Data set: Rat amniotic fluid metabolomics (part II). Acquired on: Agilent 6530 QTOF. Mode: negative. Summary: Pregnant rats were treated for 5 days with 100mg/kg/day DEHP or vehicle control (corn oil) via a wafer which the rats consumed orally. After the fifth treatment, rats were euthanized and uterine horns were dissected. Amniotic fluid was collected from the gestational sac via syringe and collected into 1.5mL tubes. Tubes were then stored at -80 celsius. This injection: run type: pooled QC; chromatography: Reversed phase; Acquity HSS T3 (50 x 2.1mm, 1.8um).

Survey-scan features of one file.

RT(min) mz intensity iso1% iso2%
15.91 232.915 2.1e3 - -
15.92 248.961 2.1e3 - -
15.92 258.053 9.7e2 - -
15.94 178.973 1.5e3 - -
15.94 239.082 1.1e3 - -
15.95 134.869 1.7e3 - -
15.95 300.902 1.2e3 - -
15.96 253.143 1.0e3 - -
15.98 223.134 9.5e2 - -
15.99 257.821 1.3e3 - -
15.99 161.045 1.1e3 - -
16.02 154.973 9.5e2 - -
16.08 217.865 1.1e3 - -
16.09 219.847 1.4e3 - -
16.09 255.822 1.5e3 - -
16.09 294.885 9.9e2 - -
16.13 146.936 1.2e3 - -
16.13 368.890 9.3e2 - -
16.14 257.819 1.6e3 - -
16.15 304.213 2.9e3 24 -
16.15 265.851 1.6e3 - -
16.15 201.889 1.2e3 - -
16.15 136.863 9.4e2 - -
16.17 290.196 1.3e3 - -
16.19 219.848 1.4e3 - -
16.19 279.866 1.0e3 - -
16.19 269.841 9.4e2 - -
16.20 267.850 1.1e3 - -
16.23 267.159 1.6e3 - -
16.29 221.844 1.2e3 - -
16.29 238.932 9.6e2 - -
16.29 258.056 1.3e3 - -
16.30 178.971 1.5e3 - -
16.32 219.846 1.5e3 - -
16.32 215.869 1.5e3 - -
16.34 233.863 1.1e3 - -
16.35 267.848 1.1e3 - -
16.37 221.843 1.1e3 - -
16.37 956.975 9.9e2 - -
16.38 267.113 2.3e3 28 -
16.42 463.199 2.0e3 27 -
16.42 453.170 1.6e3 - -
16.43 232.916 1.9e3 - -
16.44 230.956 1.1e3 - -
16.48 279.868 9.4e2 - -
16.49 238.931 1.4e3 - -
16.49 178.971 1.3e3 - -
16.49 117.929 1.3e3 - -
16.49 239.902 1.0e3 - -
16.49 246.077 1.1e3 - -
16.56 229.144 1.1e3 - -
16.58 267.114 4.1e3 23 -
16.61 217.866 1.1e3 - -
16.62 225.065 3.0e3 23 -
16.63 131.945 1.2e3 - -
16.64 239.081 1.1e3 - -
16.68 211.917 9.4e2 - -
16.71 175.958 1.1e3 - -
16.72 279.863 1.1e3 - -
16.74 246.074 1.2e3 - -
16.74 255.233 9.3e2 - -
16.78 233.862 9.4e2 - -
16.79 238.579 9.3e2 - -
16.81 279.866 1.3e3 - -
16.84 265.851 1.4e3 - -
16.84 152.980 1.1e3 - -
16.85 447.215 1.4e3 - -
16.85 258.057 9.7e2 - -
16.88 239.083 1.2e3 - -
16.89 178.970 1.3e3 - -
16.89 233.864 1.0e3 - -
16.89 221.946 3.0e3 - -
16.90 134.891 1.6e3 - -
16.94 239.903 1.3e3 - -
16.94 239.127 2.5e3 21 -
16.95 239.078 9.7e2 - -
16.96 131.944 1.5e3 - -
16.96 113.988 9.8e2 - -
16.97 201.149 1.5e3 - -
16.97 136.862 9.5e2 - -
16.98 190.928 2.0e3 - -
16.99 279.868 1.1e3 - -
16.99 255.822 1.5e3 - -
17.00 283.263 1.1e3 - -
17.00 187.874 1.0e3 - -
17.01 146.936 1.3e3 - -
17.05 224.562 1.9e3 - -
17.05 440.888 1.0e3 - -
17.05 192.927 1.0e3 - -
17.06 295.110 2.2e3 - -
17.06 232.916 2.1e3 - -
17.07 280.621 1.1e3 - -
17.07 215.164 1.1e3 - -
17.10 239.086 1.1e3 - -
17.11 267.846 1.0e3 - -
17.13 238.931 9.5e2 - -
17.15 219.849 1.5e3 - -
17.15 178.971 1.3e3 - -
17.16 238.579 1.2e3 - -
17.18 219.847 1.8e3 - -
17.19 347.186 1.7e3 20 -
17.19 239.082 9.4e2 - -
17.20 528.294 1.6e3 26 -
17.20 279.866 1.3e3 - -
17.20 267.849 1.1e3 - -
17.22 255.079 2.2e3 25 -
17.22 187.876 9.5e2 - -
17.25 146.936 1.2e3 - -
17.26 246.076 1.0e3 - -
17.28 265.852 1.7e3 - -
17.28 267.847 1.0e3 - -
17.30 239.085 1.3e3 - -
17.31 377.161 1.6e3 30 -
17.31 257.819 1.2e3 - -
17.32 377.158 1.7e3 28 -
17.33 420.250 1.9e3 33 -
17.33 154.995 1.1e3 - -
17.33 410.219 1.0e3 - -
17.34 170.942 1.0e3 - -
17.35 255.822 1.6e3 - -
17.35 187.132 1.1e3 - -
17.35 283.263 1.0e3 - -
17.37 207.932 1.3e3 - -
17.37 175.959 1.2e3 - -
17.37 194.082 1.1e3 - -
17.39 187.874 1.0e3 - -
17.40 154.987 1.1e3 - -
17.40 269.840 9.5e2 - -
17.40 211.917 9.3e2 - -
17.40 215.869 1.6e3 - -
17.41 281.863 1.1e3 - -
17.42 361.164 2.1e3 22 -
17.42 329.152 1.4e3 - -
17.43 239.903 9.9e2 - -
17.46 201.889 1.2e3 - -
17.47 238.581 1.1e3 - -
17.49 207.934 1.3e3 - -
17.50 136.891 9.5e2 - -
17.50 239.080 9.4e2 - -
17.52 170.870 1.2e3 - -
17.54 541.339 1.6e3 33 -
17.55 531.311 1.1e3 - -
17.55 267.849 1.3e3 - -
17.55 215.165 1.1e3 - -
17.55 269.840 9.3e2 - -
17.56 232.914 1.9e3 - -
17.58 440.888 1.1e3 - -
17.59 178.972 1.3e3 - -
17.60 309.170 1.5e3 21 -
17.61 221.842 1.2e3 - -
17.62 239.083 1.1e3 - -
17.64 232.917 1.8e3 - -
17.64 235.924 1.2e3 - -
17.65 496.273 1.1e3 - -
17.65 417.226 1.1e3 - -
17.65 385.212 1.0e3 - -
17.67 175.959 1.1e3 - -
17.68 361.163 1.5e3 - -
17.68 258.055 1.2e3 - -
17.70 257.819 1.5e3 - -
17.73 238.579 1.3e3 - -
17.75 230.955 1.2e3 - -
17.75 498.289 1.7e3 - -
17.75 217.865 1.2e3 - -
17.76 221.843 1.3e3 - -
17.77 265.851 1.5e3 - -
17.78 258.057 1.1e3 - -
17.79 152.979 1.4e3 - -
17.80 134.892 1.8e3 - -
17.82 178.970 1.0e3 - -
17.85 207.931 1.2e3 - -
17.85 238.931 1.0e3 - -
17.85 128.952 1.0e3 - -
17.86 187.874 1.1e3 - -
17.86 235.926 9.4e2 - -
17.87 258.054 1.2e3 - -
17.90 239.082 1.3e3 - -
17.90 508.874 1.0e3 - -
17.94 217.866 1.2e3 - -
17.95 166.924 2.0e3 - -
17.96 178.969 9.8e2 - -
17.98 525.342 2.0e3 33 -
17.98 243.159 1.3e3 - -
17.98 515.314 1.1e3 - -
17.99 215.165 1.5e3 - -
18.00 288.619 1.2e3 53 -
18.02 215.869 1.6e3 - -
18.02 300.902 1.3e3 - -
18.02 265.854 1.2e3 - -
18.03 309.173 1.1e3 - -
18.04 175.958 1.1e3 - -
18.06 267.849 1.2e3 - -
18.08 178.972 1.2e3 - -
18.09 265.850 1.4e3 - -
18.09 258.055 1.2e3 - -
18.09 279.866 1.2e3 - -
18.10 238.930 1.1e3 - -
18.11 129.975 9.4e2 - -
18.13 154.982 1.1e3 - -
18.13 294.884 1.1e3 - -
